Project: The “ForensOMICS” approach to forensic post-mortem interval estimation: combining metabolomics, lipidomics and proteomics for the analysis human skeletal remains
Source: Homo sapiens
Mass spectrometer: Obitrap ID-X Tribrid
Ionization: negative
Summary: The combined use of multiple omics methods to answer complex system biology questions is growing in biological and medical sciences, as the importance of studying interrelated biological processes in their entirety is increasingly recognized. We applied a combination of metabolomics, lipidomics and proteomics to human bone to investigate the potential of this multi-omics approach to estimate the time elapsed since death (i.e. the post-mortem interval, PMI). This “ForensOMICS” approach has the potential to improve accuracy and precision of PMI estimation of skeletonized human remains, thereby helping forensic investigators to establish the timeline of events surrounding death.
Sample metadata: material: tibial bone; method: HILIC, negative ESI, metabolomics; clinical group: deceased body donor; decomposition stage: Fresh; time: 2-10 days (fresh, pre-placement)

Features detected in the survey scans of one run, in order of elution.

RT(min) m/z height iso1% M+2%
9.10 789.621 4.5e4 - -
9.11 639.518 1.7e5 50 -
9.11 1087.721 1.3e5 - -
9.11 1009.702 9.2e4 71 52
9.11 959.709 8.9e4 63 -
9.11 700.607 8.7e4 46 -
9.11 404.289 4.7e4 - -
9.11 687.429 4.6e4 - -
9.11 1097.699 4.0e4 - -
9.12 1015.739 2.0e5 - -
9.12 955.646 8.9e4 - -
9.12 898.701 8.1e4 - -
9.12 759.612 7.4e4 - -
9.12 1049.784 4.5e4 - -
9.12 918.707 4.1e4 - -
9.12 706.596 3.8e4 - -
9.13 767.628 9.4e4 - -
9.13 1103.710 6.0e4 - -
9.13 1005.764 5.2e4 - -
9.13 832.450 4.8e4 - -
9.13 1102.875 3.8e4 - -
9.14 957.724 2.0e5 59 -
9.14 682.525 1.3e5 - -
9.15 841.637 2.0e5 58 -
9.15 881.663 6.8e4 - -
9.15 914.694 5.2e4 - -
9.16 868.656 1.7e5 37 -
9.16 955.708 1.4e5 65 -
9.16 1037.734 9.9e4 - -
9.16 986.737 5.1e4 - -
9.16 921.594 4.7e4 89 -
9.16 914.602 4.6e4 - -
9.16 885.644 4.5e4 73 -
9.16 833.451 4.1e4 - -
9.17 726.622 1.7e5 61 16
9.17 1062.746 1.2e5 - -
9.17 708.544 5.6e4 - -
9.17 845.638 4.6e4 - -
9.17 495.360 4.0e4 - -
9.17 1051.715 3.8e4 - -
9.17 1085.703 3.8e4 - -
9.18 1017.714 1.3e5 60 -
9.18 626.570 6.7e4 - -
9.18 927.613 5.7e4 69 -
9.18 716.594 4.7e4 - -
9.18 846.639 4.5e4 - -
9.19 1014.728 7.3e4 - -
9.19 979.702 4.4e4 65 -
9.19 912.679 4.2e4 - -
9.19 1124.914 4.1e4 - -
9.19 1130.733 3.8e4 - -
9.20 996.770 1.9e5 - -
9.20 1036.731 1.7e5 - -
9.20 1061.743 1.5e5 - -
9.20 1043.733 1.3e5 - -
9.20 696.612 1.0e5 56 -
9.20 844.637 9.1e4 - -
9.20 1023.759 8.5e4 59 -
9.20 840.563 8.2e4 77 -
9.20 713.413 8.1e4 - -
9.20 922.656 7.7e4 70 -
9.20 596.559 6.6e4 39 -
9.20 953.698 5.3e4 - -
9.20 1063.754 4.0e4 - -
9.21 927.679 1.7e5 59 -
9.21 749.627 6.1e4 61 -
9.21 1079.695 4.0e4 - -
9.21 723.612 4.0e4 - -
9.22 1004.720 1.6e5 - -
9.22 1089.725 4.8e4 - -
9.22 1104.717 4.7e4 88 -
9.22 825.641 3.9e4 - -
9.23 893.668 1.9e5 - -
9.23 896.640 1.2e5 61 27
9.23 1050.788 4.7e4 - -
9.24 640.622 1.0e5 40 -
9.24 818.623 9.6e4 47 52
9.25 1065.723 8.2e4 81 58
9.25 951.632 5.0e4 - -
9.26 901.661 1.4e5 49 -
9.26 1113.736 1.1e5 - -
9.26 1088.724 9.3e4 - -
9.26 1107.721 7.5e4 73 -
9.26 951.860 6.0e4 - -
9.26 1091.738 5.3e4 - -
9.27 1033.710 1.1e5 62 -
9.27 1044.737 7.2e4 - -
9.27 1077.687 3.7e4 - -
9.28 1059.727 8.4e4 76 -
9.28 677.582 5.0e4 - -
9.28 977.879 4.3e4 - -
9.29 752.547 1.5e5 - -
9.29 706.557 1.4e5 41 -
9.29 644.594 6.0e4 - -
9.29 1092.741 4.9e4 - -
9.30 674.606 1.5e5 38 -
9.30 1114.739 7.7e4 - -
9.31 700.607 6.0e4 59 -
9.31 784.610 4.1e4 - -
9.31 1069.744 3.9e4 - -
9.32 729.612 1.3e5 38 -
9.34 670.596 7.5e4 33 -
9.34 779.637 6.0e4 - -
9.34 1043.615 3.9e4 - -
9.35 1041.715 4.4e4 - -
9.35 618.578 3.8e4 - -
9.36 732.573 1.6e5 - -
9.36 733.578 1.4e5 - -
9.36 981.644 1.3e5 49 16
9.36 975.628 8.7e4 57 -
9.36 785.646 8.3e4 60 -
9.36 703.596 6.0e4 53 -
9.36 1049.633 4.7e4 45 -
9.37 778.562 1.2e5 60 50
9.37 836.649 5.4e4 74 -
9.38 852.661 7.9e4 - -
9.39 1018.761 9.3e4 - -
9.39 520.908 6.6e4 - -
9.40 956.699 3.7e4 - -
9.42 384.933 1.5e5 - -
9.42 982.718 5.3e4 - -
9.42 1028.779 5.0e4 - -
9.42 1042.720 4.3e4 - -
9.42 644.848 4.1e4 - -
9.43 514.891 1.5e5 - -
9.43 867.643 1.2e5 62 -
9.43 1004.779 1.1e5 - -
9.43 811.627 4.2e4 - -
9.43 878.553 3.9e4 - -
9.43 1049.741 3.9e4 - -
9.44 1019.771 8.4e4 69 -
9.44 963.747 6.0e4 70 -
9.44 492.896 4.5e4 - -
9.44 1075.759 4.0e4 58 -
9.45 881.704 1.2e5 59 -
9.45 830.669 5.3e4 - -
9.46 893.662 1.3e5 76 -
9.46 452.920 1.2e5 - -
9.46 869.645 5.1e4 - -
9.46 508.874 1.1e5 - -
9.46 582.878 8.2e4 - -
9.46 442.891 4.2e4 - -
9.48 819.668 8.6e4 55 -
9.49 1033.787 1.5e5 68 -
9.49 652.586 8.0e4 - -
9.50 446.903 1.9e5 - -
9.50 1006.795 1.3e5 - -
9.50 740.638 1.1e5 47 -
9.50 939.747 1.1e5 71 -
9.50 874.694 9.7e4 55 -
9.50 1025.763 8.8e4 - -
9.50 1154.710 5.8e4 63 -
9.50 436.875 5.5e4 - -
9.50 727.618 4.5e4 - -
9.50 430.926 4.4e4 - -
9.50 1010.706 4.1e4 75 -
9.51 1086.724 1.9e5 62 23
9.51 700.599 1.4e5 48 38
9.51 778.615 5.6e4 - -
9.51 723.611 4.4e4 - -
9.53 1008.710 4.8e4 - -
9.53 910.654 4.4e4 - -
9.53 832.642 3.7e4 - -
9.54 630.557 4.3e4 55 -
9.55 627.557 9.4e4 46 30
9.55 693.620 8.1e4 - -
9.55 708.612 6.4e4 - -
9.55 749.628 5.1e4 48 -
9.55 674.583 4.2e4 - -
9.55 654.577 3.9e4 - -
9.56 684.612 1.9e5 39 20
9.56 848.690 5.8e4 - -
9.56 662.607 4.4e4 - -
9.58 983.754 1.2e5 - -
9.58 695.591 9.7e4 40 -
9.58 368.887 6.4e4 - -
9.58 792.577 5.3e4 59 -
9.58 953.697 4.3e4 - -
9.59 847.686 7.9e4 - -
9.59 576.861 6.5e4 - -
9.59 919.596 4.8e4 - -
9.59 1063.757 4.3e4 - -
9.60 877.551 5.6e4 - -
9.61 642.557 2.0e5 44 36
9.61 682.595 1.1e5 61 -
9.61 704.617 1.0e5 53 -
9.61 714.622 8.3e4 48 -
9.61 1021.787 7.6e4 - -
9.62 970.754 1.4e5 - -
9.62 720.571 7.0e4 53 -
9.64 1058.635 8.6e4 - -
9.64 1008.621 3.7e4 - -
9.65 876.677 8.0e4 - -
9.65 1126.622 6.6e4 - -
9.65 911.652 6.0e4 66 -
9.66 793.653 2.0e5 55 24
9.66 917.646 1.7e5 55 29
9.66 819.669 8.2e4 70 -
9.66 985.632 6.9e4 62 52
9.66 730.523 6.3e4 42 -
9.66 839.658 6.2e4 56 -
9.66 852.608 5.1e4 - -
9.66 1053.620 4.0e4 - -
9.66 1193.604 3.9e4 65 -
9.67 1057.631 1.6e5 - -
9.67 872.677 7.3e4 54 -
9.67 971.756 6.1e4 - -
9.67 945.736 5.1e4 53 -
9.67 1041.652 4.4e4 71 -
9.67 1059.637 4.3e4 - -
9.67 1022.746 4.1e4 - -
9.67 865.672 4.1e4 79 -
9.68 1063.648 1.5e5 62 26
9.68 1047.764 1.4e5 72 30
9.68 973.665 1.1e5 74 -
9.68 1125.618 7.1e4 - -
9.68 1131.635 5.2e4 58 -
9.68 944.658 4.0e4 - -
9.68 1007.618 3.7e4 - -
9.68 746.589 5.7e4 70 -
9.69 530.368 6.1e4 - -
9.69 714.415 5.7e4 - -
9.69 674.606 3.8e4 - -
9.70 771.635 1.5e5 40 -
9.70 1051.796 4.4e4 - -
9.71 1017.749 4.8e4 - -
9.71 687.429 4.6e4 - -
9.72 853.671 7.1e4 73 -
9.74 657.520 3.8e4 - -
9.75 728.638 9.7e4 55 -
9.75 648.591 5.1e4 52 -
9.75 1029.790 4.6e4 - -
9.75 1018.753 4.1e4 - -
9.76 869.661 1.5e5 - -
9.76 991.737 1.4e5 78 -
9.76 927.732 7.5e4 - -
9.76 1019.768 6.6e4 75 -
9.76 711.557 6.3e4 45 -
9.76 899.707 5.8e4 53 -
9.76 644.848 4.5e4 - -
9.76 483.326 4.2e4 - -
9.76 843.645 4.0e4 - -
9.77 1003.774 1.8e5 - -
9.77 1022.791 6.2e4 - -
9.77 681.505 6.0e4 - -
9.77 917.704 4.4e4 81 -
9.77 868.633 4.4e4 - -
9.77 606.321 3.7e4 - -
9.78 520.908 5.9e4 - -
9.78 883.717 4.9e4 - -
9.78 504.862 4.5e4 - -
9.78 845.636 3.8e4 - -
9.79 754.653 2.0e5 47 19
9.79 759.521 1.1e5 - -
9.79 650.865 3.8e4 - -
9.80 881.697 7.6e4 - -
9.80 744.625 6.2e4 60 44
9.80 878.554 4.8e4 - -
9.80 1032.753 4.0e4 - -
9.81 870.664 9.4e4 - -
9.82 846.655 1.2e5 66 61
9.82 724.643 8.7e4 55 -
9.82 654.601 8.2e4 - -
9.82 1027.776 7.0e4 - -
9.83 924.671 1.5e5 49 -
9.83 576.861 8.2e4 - -
9.84 582.878 8.7e4 - -
9.84 871.661 8.1e4 - -
9.84 728.535 4.2e4 57 -
9.84 705.595 3.8e4 69 -
9.85 1026.775 6.6e4 - -
9.85 829.594 4.4e4 - -
9.85 736.642 3.9e4 - -
9.86 822.574 1.5e5 42 -
9.86 758.594 9.8e4 52 -
9.86 690.602 9.0e4 58 -
9.86 998.684 4.9e4 - -
9.86 624.591 4.8e4 - -
9.86 883.598 4.0e4 - -
9.87 731.628 2.1e5 55 23
9.87 646.609 1.8e5 44 15
9.87 698.627 1.3e5 49 -
9.87 697.802 8.5e4 - -
9.87 687.490 8.2e4 - -
9.87 940.793 7.5e4 68 -
9.87 750.575 6.7e4 67 48
9.87 726.538 5.7e4 - -
9.87 804.600 5.5e4 - -
9.87 698.813 4.5e4 - -
9.88 786.625 1.2e5 50 -
9.88 828.591 9.6e4 - -
9.88 1103.791 5.0e4 61 -
9.88 767.575 4.9e4 - -
9.88 981.736 5.9e4 - -
9.89 802.580 8.1e4 50 -
9.90 728.638 1.6e5 71 21
9.90 733.581 1.2e5 - -
9.90 719.566 7.5e4 - -
9.90 640.578 6.4e4 65 31
9.90 696.612 5.9e4 52 -
9.90 778.589 5.5e4 - -
9.90 664.587 5.2e4 - -
9.90 661.762 4.6e4 - -
9.90 724.559 4.6e4 - -
9.90 1062.824 4.1e4 - -
9.90 700.521 3.8e4 - -
9.91 620.594 1.7e5 30 -
9.91 705.612 1.6e5 50 -
9.91 1077.774 7.5e4 78 -
9.91 796.558 7.3e4 - -
9.91 822.610 6.2e4 - -
9.91 732.579 5.9e4 - -
9.91 914.779 5.3e4 - -
9.91 708.606 4.3e4 - -
9.93 1012.792 8.2e4 - -
9.94 896.680 2.2e5 - -
9.95 983.765 2.0e5 63 -
9.95 1119.882 4.4e4 - -
9.95 720.611 3.8e4 - -
9.97 901.709 4.2e4 50 -
9.99 1013.796 4.5e4 - -
10.00 1045.699 5.9e4 70 -
10.00 491.315 3.8e4 - -
10.00 735.543 3.8e4 - -
10.01 996.801 1.2e5 - -
10.03 967.778 2.0e5 71 24
10.03 696.604 9.0e4 - -
10.03 693.537 7.1e4 - -
10.05 948.712 2.2e5 - -
10.05 985.766 1.3e5 56 -
10.05 768.669 6.4e4 60 -
10.05 359.260 5.9e4 - -
10.05 1061.779 5.6e4 75 -
10.05 893.704 5.3e4 - -
10.07 1087.797 5.2e4 - -
10.07 889.710 4.9e4 49 -
10.08 684.603 8.6e4 - -
10.09 916.729 6.4e4 - -
10.10 738.659 1.8e5 50 13
10.10 658.588 1.1e5 51 -
10.10 685.607 5.9e4 58 -
10.10 728.631 3.9e4 65 -
10.12 690.638 4.6e4 30 -
10.14 702.613 6.6e4 - -
10.15 981.789 9.5e4 53 -
10.16 915.726 8.8e4 - -
10.16 941.738 7.3e4 63 -
10.17 1007.807 8.7e4 60 -
10.17 742.654 7.1e4 45 -
10.18 967.738 8.9e4 55 39
10.19 887.719 2.0e5 54 -
10.19 794.594 2.0e5 - -
10.19 945.735 1.2e5 63 -
10.19 700.599 7.8e4 43 -
10.19 719.628 7.1e4 37 -
10.19 919.597 6.2e4 - -
10.19 634.609 5.8e4 - -
10.19 442.891 5.4e4 - -
10.19 774.625 4.6e4 36 -
10.20 803.599 8.1e4 45 -
10.21 927.742 3.9e4 77 -
10.22 881.703 2.2e5 - -
10.23 993.750 5.3e4 46 -
10.24 871.676 8.5e4 - -
10.25 954.763 1.5e5 - -
10.27 872.680 5.1e4 - -
10.27 1063.833 4.0e4 - -
10.28 1037.818 1.4e5 - -
10.28 882.707 1.3e5 35 20
10.30 782.684 9.8e4 60 18
10.30 676.622 6.4e4 - -
10.30 869.630 3.8e4 52 -
10.31 911.748 5.0e4 71 27
10.32 965.789 7.4e4 47 -
10.32 955.767 6.1e4 - -
10.35 1039.822 3.9e4 - -
10.35 1047.709 3.8e4 66 -
10.36 752.674 6.2e4 44 -
10.40 406.268 1.9e5 - -
10.40 1038.822 1.1e5 - -
10.40 359.260 7.5e4 20 -
10.40 995.806 7.4e4 - -
10.40 704.653 7.3e4 42 -
10.40 981.673 6.8e4 - -
10.40 710.620 6.8e4 - -
10.40 759.612 5.4e4 - -
10.40 849.629 3.7e4 - -
10.41 976.745 1.4e5 - -
10.41 726.659 1.3e5 53 18
10.41 446.261 6.0e4 - -
10.42 756.669 1.4e5 58 17
10.44 692.617 9.5e4 50 -
10.44 1015.813 5.4e4 84 -
10.45 755.460 2.1e5 61 31
10.45 733.643 2.1e5 46 14
10.45 865.586 1.8e5 65 39
10.45 912.602 1.8e5 66 37
10.45 937.625 1.8e5 71 45
10.45 791.605 1.6e5 68 31
10.45 788.640 1.1e5 43 -
